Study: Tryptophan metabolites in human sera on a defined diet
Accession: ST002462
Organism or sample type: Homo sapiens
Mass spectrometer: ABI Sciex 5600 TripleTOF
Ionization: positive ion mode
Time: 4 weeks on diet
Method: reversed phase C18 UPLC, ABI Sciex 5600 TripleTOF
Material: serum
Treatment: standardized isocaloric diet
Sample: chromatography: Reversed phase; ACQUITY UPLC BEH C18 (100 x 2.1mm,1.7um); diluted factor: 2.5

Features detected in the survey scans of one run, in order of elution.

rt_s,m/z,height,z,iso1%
138,77.044,2.7e2,-,-
138,183.131,2.4e2,-,-
138,118.075,2.1e2,-,-
138,119.083,2.1e2,-,-
138,212.114,1.5e2,-,-
138,206.109,1.2e2,-,-
138,175.136,8.2e1,-,-
140,327.121,7.7e1,-,-
140,184.116,7.3e1,-,-
140,191.127,5.0e1,-,-
143,172.000,1.3e2,-,-
143,200.094,1.2e2,-,-
143,125.997,1.0e2,-,-
143,154.983,9.8e1,-,-
143,113.069,9.8e1,-,-
143,172.152,5.2e1,-,-
145,247.158,9.8e2,-,-
145,101.068,4.8e2,-,-
145,279.168,2.6e2,-,-
145,59.052,2.2e2,-,-
145,235.196,1.1e2,-,-
145,127.086,9.4e1,-,-
145,163.957,9.4e1,-,-
145,163.129,7.9e1,-,-
145,88.083,7.8e1,-,-
147,102.063,9.6e1,-,-
147,154.065,6.8e1,-,-
150,223.133,8.2e2,-,-
150,139.090,1.8e2,-,-
150,186.133,9.5e1,-,-
150,202.975,8.4e1,-,-
150,111.091,7.7e1,-,-
150,336.168,5.8e1,-,-
152,145.944,6.2e2,-,-
152,195.933,6.0e2,-,-
152,391.334,5.1e2,-,-
152,98.970,4.7e2,-,-
152,186.976,4.4e2,-,-
152,211.081,3.0e2,-,-
152,465.506,2.9e2,-,-
152,220.137,2.6e2,-,-
152,153.071,2.3e2,-,-
152,159.980,2.0e2,-,-
152,215.997,1.9e2,-,-
152,195.142,1.9e2,-,-
152,131.980,1.8e2,-,-
152,135.958,1.8e2,-,-
152,234.009,1.7e2,-,-
152,258.918,1.6e2,-,-
152,241.912,1.6e2,-,-
152,200.097,1.5e2,-,-
152,295.888,1.4e2,-,-
152,174.095,1.2e2,-,-
152,109.111,1.2e2,-,-
152,119.100,1.2e2,-,-
152,243.912,1.1e2,-,-
152,358.248,1.1e2,-,-
152,262.889,1.1e2,-,-
152,115.950,1.1e2,-,-
152,129.983,1.1e2,-,-
152,156.117,1.1e2,-,-
152,117.970,1.0e2,-,-
152,154.102,1.0e2,-,-
152,225.983,9.3e1,-,-
152,165.109,9.1e1,-,-
152,160.980,9.0e1,-,-
152,182.981,8.8e1,-,-
152,122.975,8.5e1,-,-
152,303.920,8.3e1,-,-
152,381.330,8.1e1,-,-
152,107.094,7.9e1,-,-
152,213.949,6.1e1,-,-
152,176.947,5.9e1,-,-
152,114.065,5.7e1,-,-
152,176.110,5.5e1,-,-
154,97.975,4.1e2,-,-
154,61.043,3.6e2,-,-
154,125.071,1.3e2,-,-
154,90.954,1.2e2,-,-
154,113.117,1.0e2,-,-
154,110.018,9.3e1,-,-
154,138.069,7.5e1,-,-
154,84.003,6.7e1,-,-
154,223.932,5.6e1,-,-
154,163.092,5.4e1,-,-
154,104.018,4.4e1,-,-
154,70.997,4.3e1,-,-
157,335.167,2.7e2,-,-
157,341.137,2.6e2,-,-
157,64.002,2.2e2,-,-
157,261.179,1.6e2,-,-
157,161.113,1.3e2,-,-
157,115.097,1.1e2,-,-
157,103.966,8.1e1,-,-
157,141.999,7.1e1,-,-
157,102.021,6.0e1,-,-
159,185.102,4.4e2,-,-
159,211.132,2.8e2,-,-
159,302.047,1.3e2,-,-
159,121.076,9.9e1,-,-
159,179.004,8.9e1,-,-
159,210.951,8.6e1,-,-
159,116.984,8.2e1,-,-
159,177.075,7.6e1,-,-
159,108.054,6.9e1,-,-
159,81.039,5.5e1,-,-
159,102.963,4.3e1,-,-
161,217.130,4.0e2,-,-
161,167.087,2.9e2,-,-
161,99.977,2.7e2,-,-
161,243.112,2.6e2,-,-
161,199.129,2.3e2,-,-
161,279.127,1.9e2,-,-
161,274.046,1.5e2,-,-
161,167.934,1.4e2,-,-
161,217.884,1.2e2,-,-
161,181.116,9.5e1,-,-
161,139.053,8.3e1,-,-
161,155.195,7.5e1,-,-
161,140.085,7.1e1,-,-
161,207.974,7.0e1,-,-
161,90.514,7.0e1,-,-
161,226.288,6.9e1,-,-
161,185.004,6.7e1,-,-
161,192.180,6.4e1,-,-
161,118.133,6.1e1,-,-
161,136.939,5.3e1,-,-
161,109.073,4.2e1,-,-
163,169.115,6.4e2,-,-
163,175.995,2.4e2,-,-
163,236.965,2.4e2,-,-
163,180.085,1.7e2,-,-
163,275.922,1.7e2,-,-
163,172.994,1.1e2,-,-
163,245.126,1.0e2,-,-
163,215.041,8.5e1,-,-
163,141.081,7.5e1,-,-
163,162.013,4.8e1,-,-
166,125.110,6.6e1,-,-
168,194.140,1.7e2,-,-
168,234.119,7.8e1,-,-
168,138.106,5.6e1,-,-
168,151.938,4.2e1,-,-
170,169.036,7.9e2,-,-
170,156.002,5.4e2,-,-
170,53.016,3.3e2,-,-
170,55.013,1.3e2,-,-
170,128.004,8.4e1,-,-
170,253.209,8.3e1,-,-
170,223.158,6.5e1,-,-
170,87.051,4.9e1,-,-
173,244.184,7.4e2,-,-
173,174.016,3.7e2,-,-
173,100.121,3.0e2,-,-
173,161.028,2.4e2,-,-
173,146.133,1.9e2,-,-
173,355.152,1.2e2,-,-
173,327.118,1.0e2,-,-
173,255.263,6.3e1,-,-
173,111.127,5.1e1,-,-
173,133.041,4.9e1,-,-
173,181.952,4.6e1,-,-
175,236.968,2.0e2,-,-
175,152.088,8.9e1,-,-
175,157.100,8.5e1,-,-
175,225.987,8.1e1,-,-
175,151.127,7.0e1,-,-
175,104.079,5.6e1,-,-
175,95.094,5.6e1,-,-
175,174.131,5.0e1,-,-
177,234.108,4.6e2,-,-
177,201.980,1.1e2,-,-
177,158.170,7.4e1,-,-
177,168.124,7.1e1,-,-
184,117.068,7.1e2,-,-
184,230.014,4.2e2,-,-
184,141.068,4.1e2,-,-
184,113.069,3.2e2,-,-
184,91.061,2.3e2,-,-
184,274.126,1.5e2,-,-
184,197.113,7.4e1,-,-
184,71.054,7.0e1,-,-
186,217.128,6.9e2,-,-
186,181.068,4.7e2,-,-
186,167.091,3.3e2,-,-
186,149.075,2.6e2,-,-
186,221.142,2.4e2,-,-
186,293.889,1.9e2,-,-
186,202.131,1.2e2,-,-
186,158.020,9.4e1,-,-
186,178.142,7.5e1,-,-
186,240.209,5.8e1,-,-
189,395.376,1.1e2,-,-
191,187.115,6.3e2,-,-
191,182.102,1.1e2,-,-
191,146.948,7.2e1,-,-
191,84.088,4.0e1,-,-
193,185.101,8.7e2,-,-
193,159.063,7.9e2,-,-
193,225.099,7.2e2,-,-
193,302.045,2.0e2,-,-
193,121.077,2.0e2,-,-
193,194.140,1.7e2,-,-
193,207.160,1.1e2,-,-
193,211.134,1.0e2,-,-
193,121.112,8.3e1,-,-
193,85.035,6.9e1,-,-
193,215.045,5.4e1,-,-
196,109.074,8.0e2,-,-
196,173.098,4.6e2,-,-
196,127.087,4.5e2,-,-
196,111.054,3.7e2,-,-
196,81.076,3.5e2,-,-
196,197.151,2.9e2,-,-
196,79.060,8.6e1,-,-
196,218.131,7.7e1,-,-
196,115.949,6.2e1,-,-
196,212.906,5.1e1,-,-
196,201.095,5.0e1,-,-
196,85.001,3.8e1,-,-
198,167.087,4.5e2,-,-
198,234.118,2.7e2,-,-
198,195.142,2.5e2,-,-
198,110.070,2.5e2,-,-
198,313.184,2.0e2,-,-
198,142.100,2.0e2,-,-
198,258.125,2.0e2,-,-
198,128.082,1.9e2,-,-
198,197.935,1.8e2,-,-
198,171.015,1.8e2,-,-
198,126.066,1.8e2,-,-
198,143.048,1.7e2,-,-
198,144.080,1.6e2,-,-
198,212.996,1.4e2,-,-
198,221.178,1.3e2,-,-
198,171.096,1.2e2,-,-
198,253.212,1.2e2,-,-
198,309.880,1.2e2,-,-
198,179.127,1.1e2,-,-
198,103.966,1.1e2,-,-
198,171.167,1.1e2,-,-
198,172.014,1.1e2,-,-
198,201.979,1.1e2,-,-
198,160.981,1.1e2,-,-
198,138.993,1.0e2,-,-
198,381.329,9.9e1,-,-
198,99.958,9.7e1,-,-
198,202.974,9.7e1,-,-
198,251.195,9.4e1,-,-
198,182.982,9.2e1,-,-
198,114.068,9.0e1,-,-
198,139.053,9.0e1,-,-
198,120.092,8.6e1,-,-
198,132.017,8.3e1,-,-
198,139.016,8.0e1,-,-
198,130.020,7.7e1,-,-
198,124.051,7.7e1,-,-
198,207.197,7.3e1,-,-
198,100.941,5.9e1,-,-
198,245.978,5.4e1,-,-
198,103.046,5.2e1,-,-
198,170.114,4.4e1,-,-
198,256.035,4.1e1,-,-
198,180.122,4.0e1,-,-
200,126.977,2.6e2,-,-
200,93.078,1.4e2,-,-
200,123.091,1.3e2,-,-
200,133.943,5.4e1,-,-
200,70.069,5.2e1,-,-
203,125.119,6.0e2,-,-
203,203.113,5.6e2,-,-
203,143.132,4.0e2,-,-
203,157.100,3.0e2,-,-
203,127.051,3.0e2,-,-
203,270.923,2.5e2,-,-
203,275.922,2.1e2,-,-
203,371.361,2.1e2,-,-
203,98.992,2.0e2,-,-
203,132.114,2.0e2,-,-
203,158.097,1.9e2,-,-
203,129.067,1.9e2,-,-
203,111.090,1.7e2,-,-
203,104.080,1.5e2,-,-
203,171.101,1.5e2,-,-
203,113.118,1.5e2,-,-
203,152.085,1.4e2,-,-
203,229.168,1.4e2,-,-
203,172.115,1.2e2,-,-
203,98.069,1.2e2,-,-
203,163.091,1.2e2,-,-
203,102.022,1.2e2,-,-
203,115.096,1.1e2,-,-
203,135.129,1.1e2,-,-
203,212.998,1.0e2,-,-
203,223.089,9.9e1,-,-
203,230.974,8.6e1,-,-
203,130.173,5.4e1,-,-
205,210.947,6.7e2,-,-
205,60.048,4.1e2,-,-
205,136.935,3.5e2,-,-
205,177.967,3.2e2,-,-
205,101.069,2.6e2,-,-
205,181.105,2.2e2,-,-
205,141.083,1.7e2,-,-
205,83.055,1.6e2,-,-
205,351.349,1.0e2,-,-
205,153.107,9.0e1,-,-
207,158.133,5.0e2,-,-
207,193.939,4.9e2,-,-
207,130.062,4.0e2,-,-
207,135.057,3.1e2,-,-
207,465.504,2.8e2,-,-
207,95.093,2.8e2,-,-
207,170.098,2.7e2,-,-
207,155.097,2.6e2,-,-
207,161.113,2.5e2,-,-
207,235.197,2.4e2,-,-
207,108.091,2.2e2,-,-
207,72.086,1.8e2,-,-
207,270.314,1.7e2,-,-
207,86.103,1.7e2,-,-
207,113.142,1.7e2,-,-
207,167.054,1.4e2,-,-
207,70.996,1.3e2,-,-
207,156.083,1.3e2,-,-
207,122.072,5.8e1,-,-
209,174.130,6.9e1,-,-
212,257.206,8.3e1,-,-
212,172.010,8.1e1,-,-
212,268.140,7.4e1,-,-
212,155.123,6.4e1,-,-
212,200.150,5.8e1,-,-
212,187.978,5.1e1,-,-
214,203.075,1.8e2,-,-
216,236.970,4.0e2,-,-
216,391.333,3.2e2,-,-
216,271.296,2.0e2,-,-
216,163.128,1.4e2,-,-
216,258.916,1.3e2,-,-
216,384.351,1.3e2,-,-
216,225.984,1.2e2,-,-
216,143.095,1.2e2,-,-
216,169.114,1.2e2,-,-
216,172.995,1.1e2,-,-
216,358.246,1.1e2,-,-
216,161.027,9.9e1,-,-
216,185.005,9.9e1,-,-
216,148.949,8.4e1,-,-
216,160.113,8.3e1,-,-
216,215.997,8.1e1,-,-
216,196.936,7.9e1,-,-
216,223.089,7.0e1,-,-
216,186.133,6.5e1,-,-
216,83.946,6.4e1,-,-
216,187.120,5.8e1,-,-
216,151.938,4.8e1,-,-
216,217.030,4.4e1,-,-
219,178.106,6.0e1,-,-
219,139.053,5.2e1,-,-
221,262.158,9.2e1,-,-
223,166.103,8.7e2,-,-
223,261.160,2.7e2,-,-
223,107.058,1.4e2,-,-
223,111.975,8.0e1,-,-
223,198.132,6.3e1,-,-
223,104.018,5.7e1,-,-
226,284.239,4.9e2,-,-
226,132.114,3.2e2,-,-
226,258.128,2.2e2,-,-
226,153.069,2.0e2,-,-
226,218.955,2.0e2,-,-
226,239.264,1.8e2,-,-
226,121.076,1.7e2,-,-
226,371.359,1.6e2,-,-
226,132.078,1.5e2,-,-
226,191.954,1.5e2,-,-
226,218.132,1.4e2,-,-
226,154.983,1.4e2,-,-
226,156.117,1.3e2,-,-
226,95.056,1.2e2,-,-
226,152.086,1.1e2,-,-
226,202.975,1.0e2,-,-
226,111.091,9.4e1,-,-
226,142.100,8.3e1,-,-
226,216.150,6.8e1,-,-
226,122.091,6.0e1,-,-
226,209.103,4.5e1,-,-
228,177.110,4.0e2,-,-
228,155.094,1.4e2,-,-
228,123.128,5.5e1,-,-
228,136.125,4.0e1,-,-
230,163.092,6.0e2,-,-
230,135.093,5.9e2,-,-
230,392.335,2.4e2,-,-
230,125.109,2.2e2,-,-
230,129.982,1.8e2,-,-
230,93.078,1.7e2,-,-
230,143.122,1.6e2,-,-
230,130.098,1.2e2,-,-
230,132.978,1.2e2,-,-
